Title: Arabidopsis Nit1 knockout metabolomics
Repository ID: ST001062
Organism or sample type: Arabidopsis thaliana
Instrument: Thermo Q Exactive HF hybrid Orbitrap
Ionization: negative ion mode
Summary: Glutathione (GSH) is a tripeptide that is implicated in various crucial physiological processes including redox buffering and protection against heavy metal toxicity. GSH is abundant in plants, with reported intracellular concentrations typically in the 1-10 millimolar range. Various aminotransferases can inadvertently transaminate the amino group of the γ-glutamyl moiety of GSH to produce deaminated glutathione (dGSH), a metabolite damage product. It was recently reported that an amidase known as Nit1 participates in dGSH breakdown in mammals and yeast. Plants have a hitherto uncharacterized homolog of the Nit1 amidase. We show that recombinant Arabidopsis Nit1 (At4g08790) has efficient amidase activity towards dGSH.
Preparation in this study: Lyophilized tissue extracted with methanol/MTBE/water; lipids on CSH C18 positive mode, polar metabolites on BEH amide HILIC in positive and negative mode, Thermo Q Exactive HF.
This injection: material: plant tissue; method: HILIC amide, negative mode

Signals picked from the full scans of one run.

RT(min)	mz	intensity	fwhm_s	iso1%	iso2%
4.32	68.236	1.2e6	5	-	-
4.32	292.691	1.2e6	3	-	-
4.32	815.500	1.2e6	5	42	-
4.32	252.737	1.1e6	4	-	-
4.32	233.808	8.3e5	5	-	-
4.32	231.810	6.9e5	5	-	-
4.32	407.779	6.3e5	3	-	-
4.32	272.930	5.5e5	4	-	-
4.32	397.808	3.7e5	4	-	-
4.32	272.858	3.4e5	3	-	-
4.32	399.094	3.4e5	5	-	-
4.32	272.922	3.1e5	4	-	-
4.32	377.603	2.4e6	3	-	-
4.32	487.706	1.8e6	3	-	-
4.32	485.708	1.7e6	3	-	-
4.32	290.955	1.6e6	5	-	-
4.32	405.782	1.6e6	3	-	-
4.32	298.684	1.2e6	3	-	-
4.32	403.784	8.5e5	3	-	-
4.32	272.927	8.2e5	4	-	-
4.32	220.767	7.9e5	5	-	-
4.32	441.759	7.6e5	4	-	-
4.32	248.741	7.3e5	4	-	-
4.32	483.711	6.9e5	3	-	-
4.32	272.962	6.9e5	5	-	-
4.32	173.052	6.8e5	5	-	-
4.32	67.737	6.7e5	5	-	-
4.32	68.237	6.7e5	5	-	-
4.32	273.029	6.0e5	4	-	-
4.32	254.934	5.7e5	5	-	-
4.32	252.936	5.3e5	4	-	-
4.32	489.704	5.0e5	2	-	-
4.32	272.866	4.5e5	3	-	-
4.32	439.760	4.5e5	3	-	-
4.32	443.756	4.1e5	3	-	-
4.32	395.811	3.1e5	4	-	-
4.32	366.967	3.0e5	2	-	-
4.32	368.965	2.8e5	6	-	-
4.32	142.968	2.8e5	6	-	-
4.32	99.026	2.8e5	5	-	-
4.33	273.026	5.4e5	4	-	-
4.33	277.758	4.3e5	3	-	-
4.33	279.756	2.7e5	2	-	-
4.33	214.070	2.1e5	3	-	-
4.34	91.002	2.0e6	3	-	-
4.34	135.044	1.3e6	5	16	-
4.34	331.655	5.7e5	3	-	-
4.34	287.705	3.3e5	3	-	-
4.34	129.024	2.4e5	3	-	-
4.35	373.607	2.5e6	3	-	-
4.35	222.765	1.6e6	5	-	-
4.35	224.763	1.3e6	5	-	-
4.35	270.963	6.5e5	5	-	-
4.35	387.130	5.8e5	3	-	-
4.35	143.000	4.9e5	3	-	-
4.35	359.835	4.2e5	3	-	-
4.35	285.708	3.7e5	3	-	-
4.35	333.653	2.8e5	2	-	-
4.35	275.760	2.7e5	3	-	-
4.35	385.151	2.7e5	8	-	-
4.35	226.761	2.5e5	5	-	-
4.35	235.805	2.3e5	4	-	-
4.35	417.141	2.1e5	2	-	-
4.35	288.957	1.8e6	5	-	-
4.35	379.601	6.0e5	3	-	-
4.35	361.832	5.8e5	4	-	-
4.35	329.658	5.8e5	3	-	-
4.35	241.758	3.6e5	5	-	-
4.35	279.947	3.2e5	3	-	-
4.35	243.755	2.6e5	3	-	-
4.35	281.944	2.3e5	3	-	-
4.37	295.104	2.7e5	4	-	-
4.37	161.081	4.6e5	17	-	-
4.37	399.057	3.5e5	5	-	-
4.37	119.049	3.0e5	4	-	-
4.37	226.933	2.7e5	5	-	-
4.38	100.003	1.8e6	9	-	-
4.38	89.023	1.5e6	19	-	-
4.38	87.007	1.3e6	3	-	-
4.38	227.009	2.4e5	4	-	-
4.38	254.092	2.2e5	2	-	-
4.38	179.055	2.2e5	8	-	-
4.39	91.002	1.9e6	3	-	-
4.39	345.119	9.6e5	5	22	-
4.39	227.007	3.0e5	5	-	-
4.40	132.867	5.6e5	2	-	-
4.41	72.992	1.0e6	2	-	-
4.42	162.838	1.1e6	5	-	-
4.42	253.942	2.1e5	5	-	-
4.44	71.013	2.7e6	4	-	-
4.45	132.867	9.8e5	3	-	-
4.46	134.046	1.4e6	4	6	-
4.46	117.018	2.0e6	11	-	-
4.46	72.992	1.2e6	8	-	-
4.46	521.203	8.7e5	4	25	-
4.46	100.932	8.4e5	9	-	-
4.46	133.050	8.4e5	15	4	9
4.46	272.026	3.6e5	16	-	-
4.46	200.020	2.2e5	19	-	-
4.46	179.038	2.1e5	13	-	-
4.47	147.065	1.8e6	9	7	-
4.47	195.033	3.8e5	18	-	-
4.47	149.045	2.6e5	11	-	-
4.48	101.023	9.5e5	5	-	-
4.48	160.061	8.8e5	2	5	-
4.48	164.835	5.0e5	14	-	-
4.48	317.882	3.6e5	7	-	-
4.48	567.209	2.6e5	3	-	-
4.48	584.200	2.6e5	4	31	-
4.48	355.856	2.3e5	6	-	-
4.49	160.841	1.8e6	14	-	-
4.49	162.838	1.7e6	7	-	-
4.49	197.807	1.7e6	7	-	-
4.49	195.810	1.4e6	7	-	-
4.49	351.862	8.7e5	6	8	81
4.49	199.804	7.9e5	7	-	-
4.49	315.885	6.2e5	7	-	-
4.50	142.050	6.8e5	5	5	-
4.50	189.857	1.1e6	15	-	-
4.50	160.061	8.8e5	2	5	-
4.50	216.877	3.6e5	13	-	-
4.52	91.002	2.1e6	9	-	-
4.52	71.013	1.6e6	5	-	-
4.53	101.023	7.7e5	2	-	-
4.54	100.003	1.4e6	5	-	-
4.56	146.965	7.9e5	11	-	-
4.56	146.938	6.5e5	18	-	-
4.56	162.939	4.3e5	11	-	-
4.56	220.061	3.1e5	9	-	-
4.56	187.860	1.7e6	15	-	-
4.56	72.992	1.0e6	3	-	-
4.56	214.880	1.0e6	14	-	-
4.56	128.958	2.8e5	19	-	-
4.56	141.867	2.1e5	12	-	-
4.59	162.838	1.1e6	4	-	-
4.59	101.023	6.6e5	2	-	-
4.59	323.099	5.4e5	5	14	-
4.59	211.028	2.7e5	3	-	-
4.59	263.016	2.6e5	17	-	-
4.60	311.135	6.7e5	7	17	-
4.60	190.928	6.6e5	19	-	-
4.60	241.899	3.6e5	14	-	-
4.61	167.055	9.8e5	4	-	-
4.61	322.093	3.5e5	10	-	-
4.63	100.003	1.4e6	13	-	-
4.63	239.077	6.6e5	5	-	-
4.63	338.089	2.5e5	4	-	-
4.64	100.011	1.1e6	2	-	-
4.64	127.003	3.7e5	2	-	-
4.64	88.987	2.9e5	2	-	-
4.65	91.002	1.9e6	5	-	-
4.65	116.927	7.3e5	14	-	-
4.65	60.992	2.5e5	4	-	-
4.65	263.056	2.1e5	4	-	-
4.66	63.503	8.4e5	10	-	-
4.66	166.995	4.8e5	7	-	-
4.66	63.505	4.7e5	10	-	-
4.66	240.996	4.4e5	3	-	-
4.66	303.036	3.0e5	5	-	-
4.66	320.063	2.3e5	4	-	-
4.66	228.929	2.1e5	7	-	-
4.67	115.003	1.8e6	6	-	-
4.67	400.945	1.8e6	4	8	7
4.67	124.987	1.6e6	4	-	-
4.67	287.005	1.2e6	4	-	-
4.67	275.041	1.1e6	4	9	-
4.67	155.034	9.3e5	4	-	-
4.67	100.932	7.6e5	14	-	-
4.67	86.756	6.1e5	4	-	-
4.67	189.004	4.4e5	9	-	-
4.67	373.022	4.1e5	3	-	-
4.67	174.016	3.9e5	3	-	-
4.67	385.151	3.8e5	3	-	-
4.67	86.758	3.0e5	4	-	-
4.67	94.029	2.9e5	3	-	-
4.67	228.931	2.9e5	3	-	-
4.67	435.958	2.5e5	2	-	-
4.67	226.057	2.4e5	3	-	-
4.67	229.058	2.3e5	3	-	-
4.67	96.992	2.3e5	4	-	-
4.67	215.092	2.3e5	3	-	-
4.67	91.259	2.3e5	4	-	-
4.67	157.013	2.3e5	4	-	-
4.67	161.008	2.3e5	3	-	-
4.67	201.040	2.3e5	2	-	-
4.67	141.018	2.2e5	2	-	-
4.67	185.008	2.2e5	3	-	-
4.67	276.036	2.1e5	3	-	-
4.68	147.029	2.3e6	6	-	-
4.68	132.867	2.0e6	16	-	-
4.68	391.033	1.5e6	3	-	-
4.68	127.003	8.1e5	3	-	-
4.68	182.969	5.0e5	6	-	-
4.68	330.047	4.6e5	5	-	-
4.68	390.037	3.7e5	3	-	-
4.68	256.971	3.5e5	5	-	-
4.68	101.023	2.5e6	6	3	-
4.68	87.007	1.8e6	7	-	-
4.68	73.028	1.3e6	6	-	-
4.68	134.864	1.2e6	17	-	-
4.68	136.862	6.1e5	16	-	-
4.68	88.987	4.6e5	3	-	-
4.68	104.006	4.1e5	26	-	-
4.68	67.018	3.9e5	6	-	-
4.68	68.997	3.2e5	6	-	-
4.68	255.013	2.7e5	11	-	-
4.68	170.993	2.7e5	4	-	-
4.69	322.078	8.1e5	6	-	-
4.69	198.007	7.5e5	5	-	-
4.69	245.007	7.3e5	6	-	-
4.69	359.099	4.4e5	3	-	-
4.69	330.083	4.3e5	5	-	-
4.69	447.959	3.3e5	5	-	-
4.69	130.998	3.3e5	6	-	-
4.69	154.998	3.2e5	2	-	-
4.69	99.025	3.2e5	4	-	-
4.69	247.004	2.8e5	6	-	-
4.69	229.055	2.7e5	3	-	-
4.70	130.050	1.4e6	4	-	-
4.70	91.002	2.2e6	5	-	-
4.70	115.069	1.3e6	2	-	-
4.70	74.990	1.1e6	2	-	-
4.70	254.003	5.3e5	9	-	-
4.70	304.068	4.5e5	5	-	-
4.72	117.018	9.8e5	7	-	-
4.72	227.009	6.5e5	4	-	-
4.72	521.203	4.9e5	2	-	-
4.72	347.099	4.7e5	4	-	-
4.72	301.093	3.4e5	4	-	-
4.73	119.034	6.0e5	2	-	-
4.73	272.026	3.4e5	7	-	-
4.73	88.039	3.2e5	7	-	-
4.74	414.104	2.1e5	4	-	-
4.75	399.094	2.1e6	3	18	-
4.75	220.061	4.1e5	5	-	-
4.75	222.077	3.3e5	5	-	-
4.75	254.090	3.1e5	4	-	-
4.75	165.040	2.3e5	4	-	-
4.76	243.062	1.7e6	4	13	-
4.76	162.838	1.2e6	9	-	-
4.76	96.959	1.1e6	2	-	-
4.76	351.862	1.0e6	8	-	-
4.76	100.011	8.4e5	2	-	-
4.76	317.882	6.4e5	6	-	-
4.76	119.027	6.3e5	4	-	-
4.76	163.024	4.6e5	21	-	-
4.76	119.030	3.3e5	4	-	-
4.76	233.007	3.1e5	4	-	-
4.76	355.856	2.6e5	7	-	-
4.76	288.988	2.4e5	2	-	-
4.76	134.046	2.1e5	5	-	-
4.76	160.841	1.3e6	8	-	-
4.76	119.034	9.9e5	4	-	-
4.76	319.898	9.8e5	4	-	-
4.76	315.885	9.3e5	6	-	-
4.76	353.859	8.0e5	8	-	-
4.76	231.010	7.9e5	4	-	-
4.76	258.029	7.3e5	4	-	-
4.76	289.068	6.5e5	4	-	-
4.76	321.895	6.2e5	4	-	-
4.76	480.101	3.3e5	4	-	-
4.76	357.872	2.5e5	4	-	-
4.76	355.875	2.5e5	3	-	-
4.76	306.058	2.4e5	5	-	-
4.76	294.958	2.4e5	4	-	-
4.78	83.013	1.3e6	6	-	-
4.78	96.959	9.2e5	2	-	-
4.78	556.067	2.5e5	4	-	-
4.79	101.023	1.4e6	4	-	-
4.79	312.095	9.7e5	5	-	-
4.79	164.835	4.2e5	8	-	-
4.79	187.860	1.7e6	9	-	-
4.80	189.858	1.0e6	9	-	-
4.81	71.013	2.8e6	2	-	-
4.81	85.028	2.5e6	5	-	-
4.81	214.880	1.1e6	9	-	-
4.81	241.899	3.7e5	7	-	-
4.81	216.877	3.3e5	9	-	-
4.81	253.941	2.4e5	9	-	-
4.82	91.002	2.0e6	5	-	-
4.82	379.125	1.2e6	7	20	-
4.82	179.055	2.4e5	15	-	-
4.83	132.867	9.3e5	2	-	-
4.83	121.028	4.4e5	2	-	-
4.83	370.187	3.7e5	3	-	-
4.85	74.990	2.5e6	4	-	-
4.85	190.050	1.5e6	5	10	-
4.85	399.094	1.0e6	4	16	-
4.85	100.003	9.0e5	3	-	-
4.85	197.807	7.4e5	8	-	-
4.85	195.810	6.6e5	7	-	-
4.85	199.805	4.0e5	8	-	-
4.85	136.862	3.7e5	6	-	-
4.85	112.985	3.7e5	8	-	-
4.86	144.001	9.2e5	10	-	-
4.86	385.151	8.2e5	4	22	-
4.86	100.932	6.2e5	46	-	-
4.86	190.928	5.1e5	34	-	-
4.87	71.013	2.6e6	5	-	-
4.87	132.867	1.4e6	5	-	-
4.87	134.864	8.3e5	6	-	-
4.87	146.965	2.7e5	7	-	-
4.87	113.990	2.6e5	4	-	-
4.88	100.003	9.0e5	10	-	-
4.88	587.155	3.1e5	5	35	31
4.88	226.933	2.4e5	9	-	-
4.89	117.018	7.1e5	5	-	-
4.90	551.178	2.7e6	5	32	8
4.90	91.002	2.2e6	5	-	-
4.90	429.068	1.8e6	4	21	-
4.90	614.174	7.4e5	5	25	-
4.90	311.135	6.5e5	6	20	-
4.90	456.224	5.0e5	3	24	-
4.90	387.076	3.6e5	5	-	-
4.90	381.083	2.6e5	8	-	-
4.90	389.125	2.3e5	8	-	-
4.91	85.028	2.3e6	6	-	-
4.91	91.003	1.9e6	2	-	-
4.92	117.018	2.0e6	2	-	-
4.93	352.104	7.0e5	7	33	-
4.93	89.023	3.4e6	2	-	-
4.93	640.153	1.7e6	3	28	7
4.93	623.163	6.6e5	3	37	-
4.93	139.050	6.1e5	5	-	-
4.93	767.170	5.8e5	2	36	-
4.93	239.077	4.3e5	5	-	-
4.93	613.134	4.1e5	3	36	32
4.93	751.175	2.7e5	2	45	-
4.93	64.129	2.2e5	3	-	-
4.94	381.032	8.5e5	4	13	-
4.94	335.986	3.7e5	5	-	-
4.96	71.013	3.3e6	11	-	-
4.96	486.141	2.4e6	4	25	7
4.96	85.028	2.3e6	4	-	-
4.96	161.008	2.1e6	4	5	-
4.96	379.016	1.8e6	3	14	-
4.96	197.012	4.2e5	3	-	-
4.96	351.981	2.2e5	3	-	-
4.97	163.964	6.7e5	6	-	-
4.98	416.106	1.6e6	5	14	7
4.98	121.028	1.2e6	3	-	-
4.98	516.152	3.2e5	4	38	-
5.00	194.103	1.2e6	4	7	-
5.00	324.808	2.9e5	2	-	-
5.00	322.811	2.6e5	3	-	-
5.01	197.807	2.4e6	2	-	-
5.01	195.810	2.0e6	3	-	-
5.01	96.959	1.6e6	2	-	-
5.01	199.805	1.2e6	3	-	-
5.01	351.862	1.1e6	4	10	85
5.01	315.885	1.0e6	3	4	60
5.01	556.066	7.4e5	2	23	-
5.01	119.027	5.4e5	2	-	-
5.01	355.856	2.9e5	3	-	-
5.01	119.030	2.7e5	2	-	-
5.01	480.102	2.6e5	3	-	-
5.01	201.802	2.3e5	2	-	-
5.01	383.110	2.2e5	7	-	-
5.01	319.898	2.2e5	3	-	-
5.02	132.867	3.0e5	4	-	-
5.04	242.015	6.9e5	12	8	-
5.04	75.007	4.9e5	1	-	-
5.04	74.990	3.2e5	6	-	-
5.05	551.178	2.4e6	3	30	7
5.05	132.867	1.5e6	4	-	-
5.05	134.864	1.1e6	6	-	-
5.05	614.174	6.7e5	3	33	-
5.05	224.005	6.0e5	14	-	-
5.05	72.992	5.0e5	18	-	-
5.06	100.003	6.9e5	3	-	-
5.06	214.996	5.2e5	7	6	29
5.06	587.155	2.2e5	3	43	59
5.07	91.002	2.1e6	7	-	-
5.07	205.994	3.3e5	13	-	-
5.08	277.020	2.4e6	4	10	-
5.08	75.007	2.4e6	4	3	-
5.08	85.028	1.5e6	2	-	-
5.08	399.170	6.2e5	5	18	-
5.08	146.965	4.4e5	6	-	-
5.08	283.031	2.5e5	4	-	-
5.08	422.131	2.2e5	3	-	-
5.10	88.011	3.4e5	2	-	-
5.10	640.153	2.8e6	4	28	7
5.10	681.169	6.6e5	3	32	-
5.10	613.134	5.6e5	4	35	30
5.10	64.129	2.1e5	3	-	-
5.11	364.125	3.1e6	5	17	3
5.11	132.867	1.5e6	2	-	-
5.11	83.013	6.7e5	5	-	-
5.11	623.163	4.9e5	3	38	-
5.11	156.066	4.9e5	5	-	-
5.11	331.094	4.0e5	4	23	-
5.11	318.120	3.7e5	5	20	-
5.11	381.116	3.2e5	4	-	-
5.11	665.174	3.0e5	3	-	-
5.11	406.136	2.6e5	4	-	-
5.11	379.125	2.5e5	5	-	-
5.11	209.066	2.3e5	37	-	-
5.12	112.987	3.0e6	6	-	-
5.12	71.013	1.7e6	4	-	-
